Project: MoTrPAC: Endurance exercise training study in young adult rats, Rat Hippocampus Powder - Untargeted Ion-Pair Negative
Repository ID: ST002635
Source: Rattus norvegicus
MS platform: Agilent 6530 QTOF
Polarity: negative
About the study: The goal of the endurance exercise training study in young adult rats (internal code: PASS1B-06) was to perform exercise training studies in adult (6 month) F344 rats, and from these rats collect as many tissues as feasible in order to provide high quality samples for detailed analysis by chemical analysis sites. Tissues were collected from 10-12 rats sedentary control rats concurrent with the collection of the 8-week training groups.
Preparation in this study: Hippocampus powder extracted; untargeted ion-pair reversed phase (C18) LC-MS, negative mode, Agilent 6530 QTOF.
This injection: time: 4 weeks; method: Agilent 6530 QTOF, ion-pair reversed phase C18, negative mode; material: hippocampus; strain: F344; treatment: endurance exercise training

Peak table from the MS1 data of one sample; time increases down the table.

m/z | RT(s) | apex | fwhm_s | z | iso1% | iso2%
791.975 | 600 | 1.8e3 | 6 | - | - | -
1131.972 | 600 | 1.7e3 | 6 | - | - | -
642.965 | 600 | 1.5e3 | 5 | - | - | -
1002.008 | 600 | 1.1e3 | 6 | - | - | -
769.990 | 601 | 4.6e3 | 6 | 1 | 25 | -
662.012 | 601 | 3.3e3 | 7 | 1 | 28 | -
552.998 | 601 | 1.7e3 | 7 | - | - | -
405.029 | 602 | 4.6e3 | 5 | - | - | -
485.102 | 602 | 2.0e3 | 14 | - | - | -
594.005 | 602 | 1.6e3 | 5 | - | - | -
673.970 | 602 | 1.5e3 | 10 | - | - | -
683.993 | 602 | 1.4e3 | 6 | - | - | -
978.933 | 602 | 1.4e3 | 6 | - | - | -
611.145 | 603 | 3.7e3 | 33 | - | - | -
674.085 | 603 | 1.6e3 | 9 | - | - | -
518.085 | 603 | 1.5e3 | 7 | - | - | -
683.216 | 603 | 1.3e3 | 8 | - | - | -
615.986 | 603 | 1.1e3 | 6 | - | - | -
605.108 | 604 | 1.4e3 | 7 | - | - | -
540.054 | 604 | 1.2e3 | 23 | - | - | -
604.105 | 605 | 2.0e3 | 5 | - | - | -
532.981 | 605 | 1.7e3 | 21 | - | - | -
662.158 | 606 | 2.1e3 | 7 | - | - | -
720.144 | 606 | 2.0e3 | 9 | 1 | 38 | -
558.064 | 606 | 1.4e3 | 15 | - | - | -
916.212 | 607 | 1.3e3 | 7 | - | - | -
360.088 | 609 | 1.4e3 | 6 | - | - | -
831.968 | 610 | 1.5e3 | 9 | - | - | -
722.948 | 612 | 3.3e3 | 6 | - | - | -
1062.943 | 612 | 2.3e3 | 7 | 1 | 34 | -
744.126 | 612 | 2.2e3 | 8 | - | - | -
360.971 | 612 | 1.7e3 | 9 | - | - | -
744.931 | 612 | 1.7e3 | 8 | - | - | -
390.115 | 612 | 1.5e3 | 7 | - | - | -
572.203 | 612 | 1.2e3 | 6 | - | - | -
912.198 | 612 | 1.1e3 | 6 | - | - | -
845.983 | 612 | 1.1e3 | 9 | - | - | -
404.131 | 613 | 4.6e3 | 6 | 1 | 22 | -
338.989 | 613 | 2.7e3 | 8 | - | - | -
1040.963 | 613 | 2.6e3 | 5 | - | - | -
527.970 | 613 | 1.7e3 | 16 | - | - | -
766.108 | 613 | 1.7e3 | 8 | 1 | 40 | -
867.965 | 613 | 1.5e3 | 8 | - | - | -
1018.980 | 613 | 1.4e3 | 5 | 1 | 42 | -
689.024 | 613 | 1.2e3 | 6 | - | - | -
1084.926 | 613 | 1.2e3 | 6 | - | - | -
829.909 | 613 | 1.2e3 | 7 | - | - | -
889.947 | 613 | 1.1e3 | 10 | - | - | -
740.188 | 614 | 4.7e3 | 7 | 1 | 29 | -
426.113 | 614 | 1.9e3 | 8 | - | - | -
612.148 | 614 | 1.3e3 | 28 | - | - | -
689.160 | 615 | 1.1e3 | 10 | - | - | -
217.066 | 616 | 2.3e3 | 6 | - | - | -
726.171 | 616 | 2.3e3 | 6 | - | - | -
762.169 | 616 | 1.3e3 | 7 | 1 | 48 | -
435.138 | 616 | 1.3e3 | 5 | - | - | -
457.119 | 616 | 1.2e3 | 5 | - | - | -
784.064 | 616 | 1.2e3 | 6 | - | - | -
302.044 | 617 | 1.8e3 | 6 | - | - | -
387.024 | 617 | 1.6e3 | 7 | - | - | -
762.082 | 617 | 1.4e3 | 4 | - | - | -
299.068 | 617 | 1.3e3 | 6 | - | - | -
124.984 | 617 | 1.2e3 | 16 | - | - | -
1051.946 | 618 | 3.4e3 | 4 | 1 | 29 | -
957.970 | 618 | 3.2e3 | 4 | - | - | -
996.010 | 618 | 3.0e3 | 6 | - | - | -
1062.019 | 618 | 2.9e3 | 4 | 1 | 30 | -
805.987 | 618 | 2.1e3 | 4 | - | - | -
966.001 | 618 | 1.7e3 | 4 | - | - | -
909.377 | 619 | 2.8e3 | 9 | 1 | 56 | -
444.069 | 620 | 2.4e3 | 7 | - | - | -
683.165 | 621 | 2.1e3 | 8 | 1 | 39 | -
802.063 | 622 | 1.5e3 | 4 | - | - | -
495.020 | 622 | 1.5e3 | 7 | - | - | -
748.159 | 622 | 1.4e3 | 5 | - | - | -
311.050 | 622 | 1.4e3 | 5 | - | - | -
432.025 | 622 | 1.3e3 | 8 | - | - | -
796.054 | 622 | 1.2e3 | 5 | - | - | -
1043.158 | 623 | 3.1e3 | 6 | - | - | -
717.085 | 623 | 2.6e3 | 5 | - | - | -
572.218 | 623 | 2.2e3 | 6 | 1 | 54 | -
774.076 | 623 | 1.9e3 | 6 | - | - | -
1037.150 | 623 | 1.7e3 | 7 | - | - | -
1065.140 | 623 | 1.4e3 | 5 | - | - | -
985.180 | 623 | 1.2e3 | 5 | - | - | -
941.212 | 624 | 4.6e3 | 5 | 1 | 43 | -
667.107 | 624 | 4.5e3 | 6 | 1 | 30 | -
289.068 | 624 | 4.4e3 | 5 | - | - | -
749.115 | 624 | 3.7e3 | 6 | 1 | 25 | -
730.112 | 624 | 3.7e3 | 7 | 1 | 32 | -
1056.184 | 624 | 3.6e3 | 6 | 1 | 44 | -
963.193 | 624 | 3.3e3 | 5 | 1 | 43 | -
128.036 | 624 | 2.8e3 | 8 | - | - | -
991.135 | 624 | 2.6e3 | 7 | 1 | 41 | -
637.123 | 624 | 2.6e3 | 6 | - | - | -
643.080 | 624 | 2.3e3 | 8 | - | - | -
1100.150 | 624 | 1.8e3 | 7 | 1 | 44 | -
401.057 | 624 | 1.5e3 | 6 | - | - | -
429.052 | 624 | 1.3e3 | 7 | - | - | -
550.111 | 624 | 1.3e3 | 8 | - | - | -
969.155 | 624 | 1.2e3 | 7 | - | - | -
1072.177 | 624 | 1.2e3 | 7 | - | - | -
650.147 | 625 | 5.1e3 | 7 | - | - | -
1078.168 | 625 | 4.2e3 | 6 | 1 | 50 | 19
848.057 | 625 | 4.2e3 | 7 | 1 | 24 | -
949.212 | 625 | 3.8e3 | 5 | 1 | 43 | -
68.078 | 625 | 3.7e3 | 7 | - | - | -
96.009 | 625 | 3.6e3 | 6 | - | - | -
665.063 | 625 | 3.4e3 | 7 | - | - | -
752.095 | 625 | 3.4e3 | 8 | 1 | 35 | -
727.132 | 625 | 3.2e3 | 6 | - | - | -
1015.162 | 625 | 2.9e3 | 6 | 1 | 44 | -
1158.132 | 625 | 2.9e3 | 5 | 1 | 49 | -
1075.187 | 625 | 2.6e3 | 6 | 1 | 44 | -
976.220 | 625 | 2.6e3 | 6 | - | - | -
933.247 | 625 | 2.6e3 | 5 | 1 | 47 | -
1188.442 | 625 | 2.5e3 | 5 | 1 | 55 | 23
1174.126 | 625 | 2.3e3 | 6 | 1 | 40 | 24
68.410 | 625 | 2.3e3 | 6 | - | - | -
1097.169 | 625 | 2.0e3 | 6 | 1 | 64 | -
1180.113 | 625 | 1.8e3 | 5 | 1 | 70 | -
401.061 | 625 | 1.7e3 | 7 | - | - | -
407.070 | 625 | 1.6e3 | 6 | - | - | -
998.199 | 625 | 1.6e3 | 6 | - | - | -
1166.462 | 625 | 1.5e3 | 5 | 1 | 61 | -
69.994 | 625 | 1.4e3 | 9 | - | - | -
1196.112 | 625 | 1.3e3 | 7 | 1 | 58 | -
870.037 | 625 | 1.2e3 | 12 | - | - | -
1094.160 | 625 | 1.2e3 | 7 | - | - | -
771.098 | 625 | 1.2e3 | 6 | - | - | -
1146.393 | 625 | 1.1e3 | 5 | - | - | -
68.162 | 626 | 4.2e3 | 6 | - | - | -
146.047 | 626 | 3.7e3 | 5 | - | - | -
68.328 | 626 | 3.0e3 | 7 | - | - | -
95.444 | 626 | 1.7e3 | 5 | - | - | -
95.348 | 626 | 1.7e3 | 6 | - | - | -
862.371 | 626 | 1.5e3 | 6 | - | - | -
95.254 | 626 | 1.5e3 | 5 | - | - | -
95.159 | 626 | 1.4e3 | 5 | - | - | -
798.342 | 626 | 1.3e3 | 6 | - | - | -
226.037 | 626 | 1.3e3 | 5 | - | - | -
182.046 | 626 | 1.2e3 | 4 | - | - | -
809.038 | 626 | 1.2e3 | 11 | - | - | -
67.997 | 626 | 1.1e3 | 9 | - | - | -
68.245 | 627 | 3.8e3 | 6 | - | - | -
790.165 | 627 | 2.5e3 | 7 | 1 | 40 | 27
823.155 | 627 | 2.0e3 | 4 | - | - | -
69.910 | 627 | 1.5e3 | 7 | - | - | -
70.078 | 627 | 1.4e3 | 7 | - | - | -
1013.177 | 628 | 4.0e3 | 8 | 1 | 48 | -
1136.192 | 629 | 3.9e3 | 5 | 1 | 43 | 23
1035.161 | 629 | 1.7e3 | 9 | 1 | 56 | -
587.098 | 630 | 2.8e3 | 7 | 1 | 31 | -
743.027 | 630 | 1.7e3 | 8 | 1 | 44 | -
1180.154 | 630 | 1.3e3 | 4 | - | - | -
832.102 | 631 | 4.9e3 | 4 | - | - | -
693.189 | 631 | 2.8e3 | 6 | 1 | 43 | -
854.086 | 631 | 2.2e3 | 6 | - | - | -
237.008 | 631 | 1.9e3 | 4 | - | - | -
671.206 | 631 | 1.8e3 | 5 | - | - | -
1172.160 | 631 | 1.7e3 | 5 | 1 | 51 | -
709.089 | 632 | 4.1e3 | 6 | 1 | 26 | -
191.020 | 632 | 1.9e3 | 17 | - | - | -
1194.143 | 632 | 1.6e3 | 7 | - | - | -
854.120 | 632 | 1.5e3 | 10 | - | - | -
653.235 | 632 | 1.1e3 | 8 | - | - | -
991.084 | 633 | 5.2e3 | 6 | 1 | 39 | -
445.059 | 633 | 5.2e3 | 7 | 1 | 34 | -
569.026 | 633 | 3.7e3 | 7 | 1 | 26 | -
830.189 | 633 | 3.6e3 | 5 | 1 | 51 | -
795.260 | 633 | 3.3e3 | 5 | 1 | 50 | -
506.026 | 633 | 2.5e3 | 4 | - | - | -
695.283 | 633 | 2.4e3 | 8 | 1 | 65 | -
1081.377 | 633 | 1.6e3 | 4 | - | - | -
588.034 | 633 | 1.4e3 | 8 | - | - | -
731.071 | 633 | 1.4e3 | 8 | - | - | -
509.139 | 634 | 3.5e3 | 8 | 1 | 33 | -
654.005 | 634 | 3.1e3 | 6 | - | - | -
937.149 | 634 | 2.8e3 | 5 | 1 | 40 | -
1013.059 | 634 | 2.6e3 | 5 | - | - | -
798.234 | 634 | 2.6e3 | 6 | 1 | 42 | -
874.153 | 634 | 2.1e3 | 6 | 1 | 76 | -
515.088 | 634 | 2.0e3 | 7 | 1 | 35 | -
410.143 | 634 | 1.6e3 | 10 | - | - | -
1007.044 | 634 | 1.5e3 | 9 | 1 | 51 | -
959.131 | 634 | 1.2e3 | 4 | - | - | -
877.262 | 634 | 1.2e3 | 4 | - | - | -
591.143 | 635 | 1.7e3 | 8 | - | - | -
738.981 | 635 | 1.6e3 | 6 | - | - | -
512.115 | 635 | 1.5e3 | 7 | - | - | -
675.984 | 635 | 1.4e3 | 7 | - | - | -
600.068 | 635 | 1.3e3 | 6 | - | - | -
1022.127 | 635 | 1.2e3 | 6 | - | - | -
1056.986 | 635 | 1.1e3 | 11 | - | - | -
1152.002 | 636 | 1.2e3 | 5 | - | - | -
760.961 | 636 | 1.1e3 | 7 | - | - | -
622.991 | 638 | 4.7e3 | 6 | 1 | 23 | -
707.969 | 638 | 2.4e3 | 7 | - | - | -
685.986 | 638 | 1.9e3 | 6 | 1 | 30 | -
962.903 | 638 | 1.2e3 | 5 | - | - | -
729.997 | 638 | 1.1e3 | 5 | - | - | -
792.947 | 639 | 1.7e3 | 6 | - | - | -
708.124 | 640 | 3.6e3 | 6 | 1 | 42 | -
847.136 | 640 | 2.0e3 | 7 | 1 | 36 | -
665.155 | 640 | 1.9e3 | 9 | 1 | 39 | -
877.923 | 640 | 1.6e3 | 5 | - | - | -
793.100 | 640 | 1.5e3 | 9 | - | - | -
543.966 | 640 | 1.3e3 | 14 | - | - | -
878.075 | 640 | 1.1e3 | 5 | - | - | -
533.174 | 641 | 1.6e3 | 7 | 1 | 37 | -
645.005 | 641 | 1.1e3 | 6 | - | - | -
828.113 | 643 | 2.8e3 | 6 | 1 | 36 | -
869.125 | 643 | 2.4e3 | 8 | 1 | 38 | -
1035.172 | 643 | 2.1e3 | 8 | 1 | 52 | 22
1057.154 | 643 | 1.1e3 | 7 | 1 | 84 | -
891.109 | 644 | 3.2e3 | 7 | 1 | 30 | 14
976.087 | 644 | 1.6e3 | 5 | 1 | 43 | -
463.113 | 644 | 1.3e3 | 6 | - | - | -
771.069 | 644 | 1.2e3 | 8 | - | - | -
1013.191 | 645 | 3.0e3 | 8 | 1 | 60 | -
482.962 | 646 | 2.2e3 | 6 | - | - | -
621.039 | 647 | 3.2e3 | 10 | - | - | -
1127.200 | 647 | 1.7e3 | 4 | 1 | 45 | -
1149.181 | 647 | 1.3e3 | 5 | - | - | -
621.036 | 648 | 2.8e3 | 13 | - | - | -
638.031 | 648 | 2.7e3 | 7 | - | - | -
751.041 | 648 | 1.5e3 | 5 | - | - | -
826.017 | 648 | 1.1e3 | 5 | - | - | -
1028.147 | 649 | 4.6e3 | 4 | 1 | 33 | -
707.077 | 649 | 4.1e3 | 6 | 1 | 36 | -
1006.165 | 649 | 3.9e3 | 5 | 1 | 61 | -
342.045 | 649 | 3.0e3 | 6 | 1 | 25 | -
1050.129 | 649 | 2.8e3 | 4 | 1 | 34 | -
432.126 | 649 | 2.6e3 | 6 | - | - | -
729.060 | 649 | 2.6e3 | 5 | 1 | 29 | -
1072.110 | 649 | 1.5e3 | 5 | - | - | -
775.180 | 649 | 1.4e3 | 4 | - | - | -
865.033 | 649 | 1.2e3 | 9 | - | - | -
1192.090 | 650 | 4.7e3 | 6 | 1 | 40 | -
302.052 | 650 | 4.3e3 | 7 | - | - | -
419.988 | 650 | 2.0e3 | 7 | - | - | -
1170.105 | 650 | 1.8e3 | 5 | 1 | 46 | -
240.052 | 650 | 1.4e3 | 8 | - | - | -
882.978 | 650 | 1.3e3 | 7 | - | - | -
427.023 | 650 | 1.2e3 | 13 | - | - | -
893.002 | 651 | 4.1e3 | 8 | 1 | 29 | 11
827.057 | 651 | 2.3e3 | 6 | - | - | -
755.074 | 651 | 2.1e3 | 7 | 1 | 64 | -
776.110 | 652 | 2.3e3 | 8 | 1 | 32 | -
561.908 | 652 | 1.4e3 | 10 | - | - | -
1087.132 | 652 | 1.4e3 | 6 | - | - | -
914.985 | 652 | 1.3e3 | 11 | - | - | -
879.969 | 652 | 1.1e3 | 6 | - | - | -
587.980 | 653 | 2.1e3 | 8 | - | - | -
621.926 | 653 | 1.4e3 | 10 | - | - | -
612.948 | 654 | 5.1e3 | 9 | 1 | 21 | -
634.930 | 654 | 2.1e3 | 17 | - | - | -
603.956 | 654 | 2.0e3 | 8 | - | - | -
1065.895 | 654 | 2.0e3 | 7 | 1 | 31 | -
1068.903 | 654 | 1.7e3 | 5 | - | - | -
1050.944 | 654 | 1.6e3 | 6 | 1 | 41 | -
1078.931 | 655 | 4.0e3 | 6 | 1 | 28 | -
766.066 | 655 | 3.6e3 | 9 | 1 | 38 | -
549.952 | 655 | 2.7e3 | 9 | - | - | -
1100.913 | 655 | 2.0e3 | 6 | - | - | -
1122.894 | 655 | 2.0e3 | 6 | - | - | -
558.900 | 655 | 1.9e3 | 10 | - | - | -
728.155 | 655 | 1.7e3 | 7 | 1 | 30 | -
1072.921 | 655 | 1.3e3 | 8 | - | - | -
631.956 | 655 | 1.2e3 | 7 | - | - | -
788.046 | 655 | 1.1e3 | 7 | - | - | -
739.202 | 656 | 1.8e3 | 10 | 1 | 34 | -
793.932 | 656 | 1.4e3 | 5 | - | - | -
768.184 | 656 | 1.4e3 | 7 | - | - | -
719.906 | 657 | 1.5e3 | 16 | - | - | -
674.033 | 660 | 1.5e3 | 7 | 1 | 39 | -
662.217 | 662 | 1.7e3 | 7 | 1 | 31 | -
663.048 | 664 | 1.5e3 | 6 | - | - | -
387.026 | 666 | 1.1e3 | 12 | - | - | -
194.989 | 672 | 4.7e3 | 5 | - | - | -
130.992 | 672 | 2.0e3 | 6 | - | - | -
161.914 | 672 | 1.4e3 | 9 | - | - | -
100.934 | 673 | 2.3e3 | 12 | - | - | -
241.011 | 673 | 2.1e3 | 9 | - | - | -
459.194 | 673 | 1.8e3 | 6 | - | - | -
132.924 | 674 | 4.2e3 | 21 | - | - | -
178.977 | 674 | 4.1e3 | 7 | - | - | -
84.992 | 674 | 2.4e3 | 6 | - | - | -
443.182 | 674 | 2.1e3 | 8 | - | - | -
1146.069 | 675 | 3.4e3 | 10 | 1 | 48 | 35
1131.101 | 675 | 1.1e3 | 4 | 1 | 53 | -
1097.630 | 675 | 1.1e3 | 5 | - | - | -
112.986 | 676 | 3.3e3 | 9 | - | - | -
226.995 | 677 | 2.4e3 | 13 | - | - | -
535.084 | 677 | 2.4e3 | 6 | - | - | -
838.128 | 677 | 1.9e3 | 8 | 1 | 54 | -
377.189 | 677 | 1.8e3 | 9 | 1 | 27 | -
1082.168 | 678 | 2.1e3 | 5 | 2 | 97 | -
1093.657 | 678 | 1.3e3 | 7 | 1 | 69 | -
1104.152 | 678 | 1.3e3 | 8 | 1 | 62 | -
940.625 | 680 | 1.2e3 | 7 | - | - | -
955.972 | 681 | 2.0e3 | 47 | - | - | -
999.319 | 682 | 2.0e3 | 8 | 1 | 63 | -
892.073 | 682 | 1.5e3 | 8 | - | - | -
1084.296 | 682 | 1.2e3 | 8 | - | - | -
908.047 | 682 | 1.2e3 | 8 | 1 | 54 | -
982.023 | 683 | 3.0e3 | 10 | - | - | -
886.063 | 683 | 1.6e3 | 6 | 1 | 32 | -
1015.007 | 683 | 1.2e3 | 6 | - | - | -
889.033 | 683 | 1.1e3 | 8 | - | - | -
930.027 | 684 | 1.4e3 | 8 | - | - | -
131.945 | 687 | 1.2e3 | 26 | - | - | -
115.921 | 689 | 2.4e3 | 29 | - | - | -
852.090 | 689 | 2.1e3 | 6 | 1 | 37 | -
937.058 | 689 | 1.3e3 | 7 | - | - | -
339.302 | 690 | 1.4e3 | 9 | - | - | -
99.926 | 690 | 1.1e3 | 14 | - | - | -
913.914 | 691 | 1.5e3 | 7 | 2 | 76 | -
372.214 | 692 | 3.6e3 | 7 | - | - | -
910.148 | 692 | 1.4e3 | 9 | 1 | 46 | -
366.265 | 693 | 4.7e3 | 7 | 1 | 22 | -
399.322 | 693 | 2.7e3 | 8 | - | - | -
402.298 | 694 | 2.9e3 | 8 | - | - | -
612.249 | 695 | 2.3e3 | 6 | - | - | -
477.185 | 700 | 2.5e3 | 8 | - | - | -
168.990 | 701 | 2.8e3 | 7 | - | - | -
259.001 | 701 | 1.5e3 | 22 | - | - | -
119.036 | 707 | 1.3e3 | 9 | - | - | -
357.313 | 708 | 2.3e3 | 8 | 1 | 31 | -
377.192 | 712 | 1.5e3 | 7 | - | - | -
116.929 | 713 | 1.3e3 | 32 | - | - | -
485.335 | 714 | 2.1e3 | 9 | 1 | 19 | -
339.302 | 715 | 5.1e3 | 10 | - | - | -
180.990 | 715 | 1.6e3 | 11 | - | - | -
1033.989 | 715 | 1.5e3 | 24 | - | - | -
244.986 | 717 | 2.8e3 | 12 | - | - | -
161.915 | 717 | 1.5e3 | 8 | - | - | -
395.149 | 717 | 1.3e3 | 19 | 1 | 33 | -
340.305 | 718 | 1.2e3 | 10 | - | - | -
343.260 | 719 | 1.6e3 | 8 | - | - | -
1166.699 | 720 | 1.8e3 | 20 | - | - | -
1081.719 | 724 | 2.1e3 | 33 | - | - | -
826.786 | 725 | 2.5e3 | 34 | - | - | -
741.810 | 725 | 2.1e3 | 38 | - | - | -
231.944 | 726 | 1.5e3 | 31 | - | - | -
808.597 | 726 | 1.1e3 | 30 | 1 | 72 | -
432.272 | 727 | 3.3e3 | 8 | - | - | -
996.742 | 727 | 2.2e3 | 27 | - | - | -
1141.341 | 729 | 4.0e3 | 6 | 1 | 54 | 30
316.922 | 729 | 2.6e3 | 33 | - | - | -
1163.323 | 729 | 1.7e3 | 7 | 1 | 43 | 52
357.312 | 729 | 1.6e3 | 8 | - | - | -
836.150 | 729 | 1.5e3 | 6 | - | - | -
571.855 | 730 | 2.2e3 | 32 | - | - | -
401.899 | 730 | 2.0e3 | 30 | - | - | -
486.876 | 731 | 2.1e3 | 12 | - | - | -
911.765 | 731 | 1.8e3 | 35 | - | - | -
469.028 | 732 | 2.4e3 | 10 | - | - | -
656.832 | 732 | 2.1e3 | 5 | - | - | -
387.026 | 732 | 1.6e3 | 12 | - | - | -
511.016 | 732 | 1.1e3 | 21 | - | - | -
472.004 | 732 | 2.2e3 | 7 | - | - | -
554.009 | 732 | 1.8e3 | 7 | - | - | -
556.984 | 732 | 1.4e3 | 5 | - | - | -
551.033 | 732 | 1.4e3 | 10 | - | - | -
636.010 | 732 | 1.3e3 | 7 | - | - | -
119.036 | 733 | 2.0e3 | 13 | - | - | -
709.021 | 733 | 1.2e3 | 17 | - | - | -
589.979 | 734 | 1.6e3 | 26 | - | - | -
671.986 | 734 | 1.2e3 | 7 | - | - | -
389.240 | 734 | 1.1e3 | 13 | - | - | -
381.010 | 735 | 2.3e3 | 15 | - | - | -
547.990 | 735 | 1.9e3 | 12 | - | - | -
550.966 | 735 | 1.4e3 | 3 | - | - | -
629.994 | 735 | 1.3e3 | 21 | - | - | -
753.985 | 735 | 1.3e3 | 7 | - | - | -
545.016 | 736 | 2.6e3 | 13 | - | - | -
505.002 | 736 | 2.0e3 | 20 | 1 | 26 | -
507.976 | 736 | 1.6e3 | 25 | - | - | -
219.978 | 736 | 1.2e3 | 21 | - | - | -
744.992 | 736 | 1.2e3 | 7 | - | - | -
427.355 | 736 | 1.2e3 | 12 | - | - | -
627.019 | 737 | 2.0e3 | 15 | - | - | -
621.003 | 737 | 1.8e3 | 11 | - | - | -
383.984 | 737 | 1.6e3 | 15 | - | - | -
217.004 | 737 | 1.5e3 | 15 | - | - | -
299.007 | 737 | 1.5e3 | 10 | - | - | -
541.974 | 737 | 1.4e3 | 7 | - | - | -
671.980 | 737 | 1.3e3 | 21 | - | - | -
463.013 | 738 | 3.8e3 | 16 | - | - | -
538.999 | 738 | 2.5e3 | 8 | - | - | -
465.987 | 738 | 2.1e3 | 17 | - | - | -
456.997 | 738 | 1.7e3 | 11 | - | - | -
374.993 | 738 | 1.7e3 | 6 | - | - | -
430.329 | 738 | 1.6e3 | 10 | - | - | -
580.994 | 738 | 1.5e3 | 12 | - | - | -
583.962 | 738 | 1.5e3 | 9 | - | - | -
422.998 | 738 | 1.5e3 | 26 | - | - | -
662.991 | 738 | 1.4e3 | 12 | - | - | -
425.973 | 738 | 1.3e3 | 12 | - | - | -
